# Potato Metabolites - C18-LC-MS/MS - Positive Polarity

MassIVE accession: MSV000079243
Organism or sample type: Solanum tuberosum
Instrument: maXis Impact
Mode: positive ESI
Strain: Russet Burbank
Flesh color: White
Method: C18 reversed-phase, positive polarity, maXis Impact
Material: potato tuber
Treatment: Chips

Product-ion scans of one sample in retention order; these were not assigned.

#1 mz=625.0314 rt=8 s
Major (over 40%):
622.029
Moderate (10 to 40%):
540.005, 623.032
Minor (up to 10%):
204.976, 245.935, 269.934, 287.948, 289.941, 291.937, 311.952, 331.953, 333.947, 351.960, 353.950, 391.971, 393.971, 394.972, 413.974, 415.970, 455.984, 457.981, 475.989, 476.996, 477.989, 478.987, 541.009, 558.015, 559.019

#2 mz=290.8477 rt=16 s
Major (over 40%):
122.924
Moderate (10 to 40%):
118.090, 124.921, 191.945, 208.974
Minor (up to 10%):
112.892, 114.892, 128.998, 129.999, 137.070, 145.035, 147.017, 175.113, 176.089, 181.103, 190.910, 192.838, 192.998, 203.124, 204.118, 204.874, 206.065, 206.885, 207.000, 208.108, 208.895, 214.855, 247.927, 248.140, 274.156

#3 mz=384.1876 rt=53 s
Major (over 40%):
118.067, 130.050, 138.096, 151.085, 160.074, 162.090, 219.115, 220.096, 221.097, 221.129, 232.111, 248.089, 260.106, 265.121, 266.123, 281.146, 282.155, 295.126, 307.142, 323.172, 324.166, 325.138, 367.157, 382.158, 382.194
Moderate (10 to 40%):
136.075, 164.073, 174.091, 189.104, 196.098, 209.087, 240.129, 244.099, 251.107, 320.120, 364.151

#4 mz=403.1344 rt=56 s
Major (over 40%):
169.060, 259.092
Moderate (10 to 40%):
123.055, 127.039, 195.079, 213.089, 241.082, 277.102, 401.191
Minor (up to 10%):
109.038, 110.059, 111.044, 124.062, 137.070, 142.047, 147.058, 149.073, 151.049, 158.117, 159.065, 170.065, 177.063, 181.060, 183.115, 196.109, 197.093, 199.076, 214.092, 215.101, 223.069, 229.127, 230.101, 231.099, 239.136, 260.095, 305.120

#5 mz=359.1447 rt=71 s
Major (over 40%):
190.085, 192.068, 208.090, 209.094, 213.120, 216.065, 220.059, 236.093, 238.106, 244.057, 254.103, 282.096, 296.111, 306.097, 324.107, 357.167
Moderate (10 to 40%):
136.073, 137.068, 146.058, 148.075, 150.092, 162.091, 164.072, 182.084, 193.095, 197.097, 200.074, 210.115, 215.102, 220.097, 225.123, 233.095, 258.079, 264.084, 281.118, 339.155

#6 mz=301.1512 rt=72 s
Major (over 40%):
130.095, 196.096
Moderate (10 to 40%):
98.057, 121.078, 133.070, 137.104, 142.047, 150.088, 151.087, 152.112, 154.086, 160.074, 164.130, 166.088, 176.068, 180.102, 182.082, 194.046, 197.102, 209.126, 211.104, 229.124, 239.138, 254.114, 281.143, 284.125, 285.124, 299.158, 301.148
Minor (up to 10%):
114.102, 126.055, 154.049, 162.090, 174.045, 191.121, 244.136

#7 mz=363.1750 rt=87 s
Major (over 40%):
176.087, 260.137, 305.160, 345.159, 361.196, 363.170
Moderate (10 to 40%):
111.046, 161.072, 170.081, 171.093, 175.085, 177.102, 189.103, 190.054, 191.083, 193.097, 199.084, 201.101, 207.113, 213.122, 225.115, 227.119, 231.112, 235.108, 237.113, 241.150, 242.129, 243.111, 271.163, 273.125, 274.127, 284.138, 291.132, 301.159, 302.149, 361.146

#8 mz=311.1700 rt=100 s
Major (over 40%):
192.102, 309.144
Moderate (10 to 40%):
122.060, 135.092, 146.094, 147.092, 150.051, 150.093, 150.115, 159.089, 162.091, 164.107, 174.090, 175.086, 178.110, 190.090, 191.117, 193.097, 203.083, 203.115, 209.127, 218.102, 223.109, 231.112, 235.104, 249.122, 252.126, 279.129
Minor (up to 10%):
136.080, 145.081, 161.073, 163.124, 187.084, 189.068, 227.142, 277.118

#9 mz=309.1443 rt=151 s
Major (over 40%):
307.168, 309.144
Moderate (10 to 40%):
111.045, 127.034, 145.075, 147.089, 157.078, 158.084, 161.107, 162.093, 163.090, 171.093, 173.073, 173.100, 174.080, 179.114, 183.097, 185.107, 187.089, 189.103, 190.080, 191.084, 194.081, 199.086, 199.108, 203.113, 206.094, 209.085, 217.132, 218.099, 219.116, 229.099, 231.116, 233.133, 246.113, 263.141

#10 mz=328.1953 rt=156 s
Major (over 40%):
178.109, 179.117, 191.118, 251.140, 269.150, 328.197
Moderate (10 to 40%):
124.071, 135.091, 137.068, 147.092, 149.107, 150.056, 151.086, 159.090, 164.114, 166.087, 173.072, 185.071, 189.103, 192.119, 203.120, 205.139, 208.098, 213.120, 215.120, 220.092, 221.134, 233.130, 237.155, 238.165, 239.141, 247.104, 270.154, 295.126, 310.192, 311.165

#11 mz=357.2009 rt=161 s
Major (over 40%):
301.137, 357.201
Moderate (10 to 40%):
97.067, 146.059, 147.054, 147.089, 149.106, 153.106, 160.109, 164.072, 165.102, 175.084, 176.070, 177.104, 191.080, 193.103, 201.098, 205.096, 207.110, 209.132, 211.102, 215.134, 219.114, 222.107, 223.106, 233.127, 237.122, 255.127, 265.117, 267.171, 269.166, 271.113, 293.155, 299.127, 311.123, 355.183

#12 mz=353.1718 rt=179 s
Major (over 40%):
226.131, 325.175, 353.171
Moderate (10 to 40%):
111.045, 121.065, 131.098, 135.092, 145.074, 153.089, 159.085, 162.090, 163.045, 176.110, 177.079, 178.098, 207.113, 209.121, 246.122, 247.107, 253.115, 262.123, 263.136, 264.168, 273.120, 273.162, 274.116, 274.161, 277.160, 289.146, 291.173, 294.103, 305.157, 317.152, 335.164, 351.164, 351.190

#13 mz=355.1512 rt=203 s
Major (over 40%):
192.103, 207.111, 226.131, 240.123, 251.104, 337.176, 353.170, 355.153
Moderate (10 to 40%):
111.043, 126.059, 147.064, 148.074, 152.066, 161.073, 175.123, 189.099, 191.081, 191.117, 192.065, 196.095, 203.115, 204.110, 206.085, 208.104, 214.128, 217.093, 221.091, 222.111, 225.128, 231.108, 233.093, 236.104, 242.130, 251.142, 253.123, 263.139

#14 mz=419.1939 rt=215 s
Major (over 40%):
207.110, 221.128, 238.123, 256.134, 298.156, 315.182, 417.179
Moderate (10 to 40%):
97.078, 111.044, 114.103, 163.087, 164.073, 182.080, 187.087, 196.095, 200.105, 202.091, 203.116, 221.096, 225.124, 228.137, 239.145, 249.121, 253.126, 257.125, 273.166, 280.145, 281.132, 286.171, 289.126, 291.127, 299.155, 316.189, 341.177, 361.141, 417.211

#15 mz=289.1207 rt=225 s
Major (over 40%):
119.051, 123.095, 132.077, 133.079, 135.090, 137.106, 145.079, 147.050, 147.094, 159.093, 162.057, 162.113, 163.122, 164.083, 165.069, 171.093, 175.087, 186.103, 197.079, 201.107, 204.116, 225.102, 229.101, 229.139, 231.116, 287.146
Moderate (10 to 40%):
157.075, 161.107, 163.089, 178.089, 188.110, 214.106, 217.096, 227.118, 271.115, 287.113

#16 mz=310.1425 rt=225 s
Major (over 40%):
114.104, 133.076, 134.062, 135.092, 145.077, 146.090, 147.091, 148.085, 159.092, 161.072, 163.088, 163.122, 164.072, 174.111, 175.121, 177.104, 181.134, 182.082, 183.089, 195.116, 205.097, 217.098, 217.132, 221.129, 223.112, 231.115, 249.123, 291.146, 291.171, 292.133, 293.153, 308.161
Moderate (10 to 40%):
95.061, 186.109, 201.104, 253.155

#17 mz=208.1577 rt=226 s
Major (over 40%):
149.109
Moderate (10 to 40%):
107.062, 108.069, 150.112
Minor (up to 10%):
109.075, 119.061, 121.077, 125.072, 133.077, 134.084, 147.093, 208.156

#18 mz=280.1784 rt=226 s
Major (over 40%):
133.077, 147.092, 161.109, 163.124, 173.107, 175.125, 191.119, 203.120, 221.130, 223.146
Moderate (10 to 40%):
106.064, 111.045, 118.068, 121.077, 123.091, 132.070, 135.092, 149.108, 151.088, 159.090, 161.071, 162.117, 174.113, 175.086, 177.106, 185.111, 187.089, 187.124, 189.104, 190.111, 193.098, 193.172, 204.120, 205.136, 245.137, 248.142

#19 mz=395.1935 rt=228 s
Major (over 40%):
210.114, 222.113, 393.177, 395.189
Moderate (10 to 40%):
111.043, 137.105, 161.109, 163.091, 174.092, 175.088, 175.121, 176.071, 191.082, 193.098, 204.100, 217.102, 221.129, 231.115, 239.135, 247.112, 252.131, 253.151, 267.139, 269.162, 285.151, 287.154, 295.158, 307.171, 311.148, 323.154, 329.161, 341.163, 349.178, 359.165, 376.156, 377.179

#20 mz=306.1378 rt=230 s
Major (over 40%):
147.045, 219.067
Moderate (10 to 40%):
135.045, 173.062, 175.087, 177.057, 201.057, 220.069
Minor (up to 10%):
105.037, 111.045, 114.092, 121.067, 145.070, 146.082, 147.088, 148.051, 159.094, 161.072, 163.079, 175.125, 187.088, 187.125, 189.102, 191.074, 196.096, 199.144, 215.123, 217.099, 219.113, 221.095, 233.098, 235.108, 247.112, 253.123, 290.112, 304.166

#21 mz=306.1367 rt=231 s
Major (over 40%):
219.067, 304.167
Moderate (10 to 40%):
133.077, 146.064, 147.044, 147.091, 159.095, 160.102, 161.071, 163.085, 172.094, 173.062, 173.110, 174.105, 175.088, 175.122, 177.099, 177.139, 179.082, 183.114, 187.089, 191.077, 201.058, 201.102, 217.099, 218.130, 219.118, 221.127, 227.114, 230.128, 245.129, 246.125, 261.130, 266.130, 291.136, 304.138

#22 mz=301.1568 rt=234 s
Major (over 40%):
121.065, 133.077, 137.073, 137.109, 145.076, 147.091, 149.103, 173.108, 175.088, 188.111, 189.136, 216.117, 239.121, 243.115, 301.160
Moderate (10 to 40%):
94.065, 135.095, 148.076, 159.092, 160.104, 161.106, 163.090, 164.085, 175.123, 178.087, 189.103, 200.097, 205.097, 210.109, 227.113, 229.110, 237.102, 240.162, 242.135, 299.158, 299.197

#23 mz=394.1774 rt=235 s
Major (over 40%):
148.078, 288.135, 289.123, 303.177, 392.185, 392.219
Moderate (10 to 40%):
108.045, 127.041, 137.073, 146.061, 147.062, 147.094, 148.114, 152.070, 175.088, 178.050, 189.103, 191.083, 217.103, 218.089, 227.082, 229.107, 231.113, 243.118, 249.122, 251.139, 260.141, 261.124, 265.126, 265.158, 304.175, 331.141, 333.154, 375.124, 375.163, 377.168

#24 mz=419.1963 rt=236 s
Major (over 40%):
417.177, 417.206, 419.195
Moderate (10 to 40%):
111.047, 144.082, 147.091, 148.079, 166.101, 172.084, 177.105, 190.097, 191.117, 193.137, 194.115, 201.104, 203.122, 217.098, 226.123, 235.114, 239.138, 245.133, 246.127, 256.144, 274.113, 292.169, 293.152, 301.128, 328.159, 330.154, 336.151, 345.146, 358.181, 401.179, 402.174, 403.229, 404.186

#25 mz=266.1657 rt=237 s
Major (over 40%):
123.046
Moderate (10 to 40%):
112.114, 222.115
Minor (up to 10%):
84.083, 91.056, 105.035, 119.051, 124.049, 129.140, 136.077, 137.061, 165.057, 166.061, 223.117

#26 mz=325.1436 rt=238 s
Major (over 40%):
95.051, 110.061, 111.045, 161.107, 162.056, 174.095, 175.088, 177.141, 202.092, 216.090, 217.103, 234.126, 265.084, 305.150, 307.132, 323.165, 323.204
Moderate (10 to 40%):
107.064, 108.048, 136.076, 150.095, 156.102, 160.078, 163.126, 173.109, 182.095, 189.104, 192.107, 205.098, 207.115, 217.135, 219.112, 235.143, 239.141, 289.119, 307.169

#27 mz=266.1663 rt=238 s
Major (over 40%):
123.046
Moderate (10 to 40%):
112.114, 222.115
Minor (up to 10%):
84.082, 100.077, 105.035, 113.116, 119.050, 124.049, 129.140, 133.078, 134.083, 136.077, 137.061, 147.093, 149.108, 163.125, 164.070, 165.056, 175.088, 193.100, 205.137, 223.117, 231.150, 248.177, 249.163, 251.143, 252.116

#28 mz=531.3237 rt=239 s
Major (over 40%):
222.115, 293.189
Moderate (10 to 40%):
223.118, 294.192, 531.322
Minor (up to 10%):
112.113, 121.069, 123.047, 129.140, 165.056, 211.087, 221.136, 224.116, 239.144, 243.119, 257.133, 276.137, 290.103, 290.145, 295.190, 325.137, 348.118, 353.165, 367.267, 370.173, 387.162, 408.180, 468.185, 483.542, 484.234, 513.228, 514.223, 516.232, 528.235, 529.222, 529.274

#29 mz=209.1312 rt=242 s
Major (over 40%):
93.059, 125.048, 163.125, 209.131
Moderate (10 to 40%):
108.069, 109.078, 120.070, 121.077, 147.094, 148.101, 149.108, 164.128
Minor (up to 10%):
80.051, 81.058, 92.052, 94.064, 106.067, 109.054, 110.079, 122.095, 123.092, 126.051, 130.067, 131.072, 133.078, 135.056, 135.091, 145.081, 149.072, 150.109, 165.102, 166.075, 167.083, 175.086, 191.121, 207.150

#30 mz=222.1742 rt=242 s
Major (over 40%):
163.125
Moderate (10 to 40%):
121.078, 122.085, 164.128
Minor (up to 10%):
80.051, 107.061, 123.089, 133.077, 135.093, 139.088, 147.092, 148.101, 222.175

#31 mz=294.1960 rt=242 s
Major (over 40%):
187.125, 189.140, 217.136, 235.146
Moderate (10 to 40%):
135.093, 145.076, 146.085, 147.093, 148.102, 149.110, 159.094, 161.109, 162.117, 163.125, 164.106, 165.105, 173.110, 175.125, 176.132, 185.107, 188.131, 189.104, 190.140, 192.102, 203.121, 204.128, 205.135, 209.131, 218.135, 229.146, 236.148, 259.157, 294.192
Minor (up to 10%):
133.078, 213.105, 233.129

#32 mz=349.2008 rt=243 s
Major (over 40%):
161.108, 175.088, 245.132, 287.156, 290.152, 347.168
Moderate (10 to 40%):
127.040, 133.079, 135.094, 136.078, 144.085, 146.088, 147.094, 149.108, 150.104, 160.079, 163.087, 163.125, 173.071, 176.113, 179.121, 187.122, 188.119, 189.105, 198.108, 217.105, 219.114, 221.131, 223.145, 235.112, 251.141, 273.124, 301.162, 331.128, 332.170, 347.203

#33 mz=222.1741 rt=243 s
Major (over 40%):
163.125
Moderate (10 to 40%):
121.078, 122.085, 139.088
Minor (up to 10%):
80.054, 106.066, 107.060, 118.065, 130.067, 133.077, 135.056, 135.093, 137.107, 143.072, 144.081, 146.081, 147.057, 147.095, 148.100, 149.107, 159.091, 160.077, 161.109, 164.127, 165.143, 173.110, 174.113, 175.124, 177.102, 177.140, 179.118, 183.097, 202.090, 203.119, 205.091, 205.136

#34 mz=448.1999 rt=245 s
Major (over 40%):
259.122
Moderate (10 to 40%):
260.125, 284.118, 301.144, 302.128, 406.178, 448.199
Minor (up to 10%):
97.032, 111.057, 120.045, 121.066, 126.067, 127.040, 132.046, 134.061, 166.100, 168.091, 202.100, 216.115, 220.105, 230.095, 242.094, 261.128, 277.133, 285.121, 303.132, 316.133, 319.156, 320.156, 362.185, 407.179, 430.198, 431.173, 445.212, 446.194, 446.233

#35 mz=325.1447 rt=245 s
Major (over 40%):
95.050, 111.045, 135.094, 145.077, 147.093, 159.094, 161.074, 161.110, 163.089, 173.075, 175.089, 176.097, 177.105, 187.089, 190.110, 200.075, 201.102, 215.084, 219.115, 229.098, 235.145, 237.125, 247.112, 261.129, 289.123, 307.133, 323.163, 323.198, 325.147
Moderate (10 to 40%):
127.042, 148.103, 149.104, 207.114, 217.099, 227.139, 263.142

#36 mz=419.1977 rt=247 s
Major (over 40%):
111.045, 136.082, 137.073, 161.110, 300.125, 316.159, 359.176, 400.182, 417.178, 417.215
Moderate (10 to 40%):
120.082, 149.075, 165.107, 176.076, 177.106, 187.089, 189.072, 202.094, 205.138, 224.102, 237.112, 245.093, 256.135, 260.141, 270.118, 272.131, 280.137, 298.152, 309.153, 319.144, 329.148, 349.149, 360.149, 372.161, 401.185, 403.232

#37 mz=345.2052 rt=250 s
Major (over 40%):
106.068, 127.041, 136.041, 147.095, 152.074, 161.106, 163.124, 174.094, 175.123, 177.140, 187.123, 189.103, 193.105, 199.090, 201.103, 206.131, 207.112, 211.102, 212.110, 215.121, 218.125, 219.115, 231.154, 232.115, 233.096, 237.164, 243.117, 269.131, 285.129, 286.125, 299.144, 327.194, 328.166, 329.182, 343.182, 343.229

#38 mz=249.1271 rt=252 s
Major (over 40%):
111.045, 121.078, 131.063, 139.124, 147.094, 148.104, 161.076, 161.106, 163.090, 173.110, 174.115, 175.090, 176.097, 186.100, 187.088, 188.109, 188.129, 189.109, 203.123, 207.115, 231.114, 235.111, 247.148, 249.128
Moderate (10 to 40%):
116.052, 133.078, 134.085, 135.094, 157.077, 163.121, 172.080, 173.072, 185.112, 187.123, 190.110, 231.154

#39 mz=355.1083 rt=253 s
Major (over 40%):
163.042
Moderate (10 to 40%):
135.046, 145.031
Minor (up to 10%):
89.040, 107.050, 117.035, 136.050, 146.033, 164.045

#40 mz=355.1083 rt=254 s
Major (over 40%):
163.042
Moderate (10 to 40%):
135.046, 145.031
Minor (up to 10%):
89.040, 107.052, 117.035, 136.049, 146.034, 164.045, 201.101, 206.122, 208.136, 353.175, 353.207
